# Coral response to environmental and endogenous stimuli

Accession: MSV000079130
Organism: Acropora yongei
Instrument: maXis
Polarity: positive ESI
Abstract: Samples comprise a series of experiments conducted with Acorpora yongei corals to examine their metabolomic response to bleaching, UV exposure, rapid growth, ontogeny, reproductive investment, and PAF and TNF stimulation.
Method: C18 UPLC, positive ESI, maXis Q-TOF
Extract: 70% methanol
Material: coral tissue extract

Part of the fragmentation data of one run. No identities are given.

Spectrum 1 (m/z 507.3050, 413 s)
505.341  6292 | 496.797  7741 | 472.863  6935 | 449.233  10000 | 421.217  6292 | 416.285  6935 | 375.265  7741 | 371.162  7259 | 335.242  6292 | 331.111  7579 | 309.859  6773 | 286.885  6773 | 265.095  8389 | 236.921  8875 | 229.150  8875 | 220.937  6454 | 168.932  9028 | 135.006  8065

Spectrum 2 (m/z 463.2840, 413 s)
460.781  10000 | 452.793  4763 | 419.182  8212 | 406.251  5120 | 378.193  6668 | 365.129  6548 | 337.147  5357 | 334.888  5834 | 321.110  4880 | 313.122  6427 | 312.326  6784 | 307.146  5000 | 263.148  5237 | 215.083  6427 | 194.929  4643 | 156.071  8092 | 152.943  5000 | 97.106  7382

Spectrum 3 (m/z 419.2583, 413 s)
389.217  8795 | 383.943  10000 | 359.191  6380 | 354.851  9312 | 333.175  6552 | 303.152  6552 | 300.897  6724 | 294.142  7585 | 293.138  6724 | 285.135  8623 | 234.147  9484 | 232.112  8279 | 198.940  9656 | 195.093  9312 | 177.910  6724 | 149.028  6896 | 141.047  6896 | 131.090  8451

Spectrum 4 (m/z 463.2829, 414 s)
446.295  8057 | 445.320  7362 | 443.248  7085 | 406.236  10000 | 405.288  7780 | 377.199  8057 | 367.159  6110 | 354.136  7497 | 337.177  8192 | 337.153  6943 | 293.178  8752 | 266.890  6805 | 263.128  6667 | 254.948  7220 | 218.877  7497 | 200.109  6248 | 189.042  8192 | 127.036  6528

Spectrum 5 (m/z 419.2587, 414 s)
417.057  2926 | 398.340  4268 | 357.247  5852 | 351.142  4389 | 350.188  10000 | 347.260  6220 | 321.138  6337 | 312.161  2804 | 259.936  5488 | 249.179  7925 | 220.934  3536 | 214.996  5729 | 199.100  4512 | 173.075  5364 | 162.918  6337 | 152.957  7801 | 142.060  5244 | 126.064  7072

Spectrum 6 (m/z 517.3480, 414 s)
515.331  6874 | 515.281  5782 | 498.253  6715 | 467.181  5313 | 404.805  9215 | 403.317  7968 | 385.172  5937 | 377.249  5468 | 335.187  10000 | 311.262  7342 | 262.922  7184 | 259.121  6715 | 249.179  5624 | 246.916  6874 | 244.906  7810 | 231.061  6247 | 189.042  8279 | 107.967  7500

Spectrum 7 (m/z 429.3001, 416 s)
427.452  6310 | 427.127  3593 | 426.210  2913 | 345.267  4369 | 312.298  3107 | 311.299  10000 | 283.122  2913 | 249.144  4855 | 248.883  4662 | 232.937  4272 | 230.018  4952 | 226.947  3593 | 194.932  4176 | 177.088  4176 | 158.967  4952 | 140.960  7186 | 131.948  3690 | 120.977  4272

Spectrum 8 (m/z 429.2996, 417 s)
403.213  1692 | 369.153  3770 | 315.201  3539 | 315.143  3461 | 311.288  10000 | 246.916  2230 | 226.938  3306 | 201.039  3845 | 168.937  3230 | 160.970  3770 | 158.963  3539 | 135.068  3076 | 133.063  3691 | 123.044  2538 | 109.065  4615 | 107.970  5691

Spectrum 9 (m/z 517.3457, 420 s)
515.176  5998 | 515.063  8398 | 485.865  6397 | 445.340  5200 | 387.268  4666 | 377.976  5733 | 364.228  6933 | 347.213  10000 | 337.088  7463 | 310.921  6266 | 303.151  5998 | 298.918  5998 | 293.186  6397 | 289.161  5733 | 286.804  7064 | 266.893  7064 | 247.078  6397 | 238.114  7999

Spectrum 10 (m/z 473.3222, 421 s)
457.353  7286 | 431.147  6003 | 425.980  6858 | 417.260  8431 | 403.201  7143 | 301.211  9144 | 300.848  8717 | 293.186  6003 | 249.116  6858 | 239.095  5860 | 237.994  7857 | 237.141  7286 | 236.091  8431 | 202.054  7429 | 200.946  6003 | 195.149  6145 | 193.089  10000 | 97.122  9572

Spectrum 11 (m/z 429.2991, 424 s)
427.255  6768 | 424.819  6155 | 366.260  6614 | 332.885  7077 | 318.885  7077 | 313.020  7231 | 311.286  10000 | 286.909  7690 | 267.117  7231 | 162.918  6768 | 158.967  5230 | 157.056  7077 | 140.087  2615 | 133.084  8156

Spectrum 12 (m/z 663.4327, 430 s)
619.401  6963 | 553.843  6963 | 531.810  7088 | 487.173  6963 | 483.853  6204 | 469.161  7847 | 457.092  6453 | 456.884  6708 | 445.798  6453 | 440.891  5824 | 382.874  6329 | 381.178  6963 | 376.241  6833 | 262.925  7847 | 226.943  10000 | 200.946  6453 | 165.087  6453 | 133.086  7088
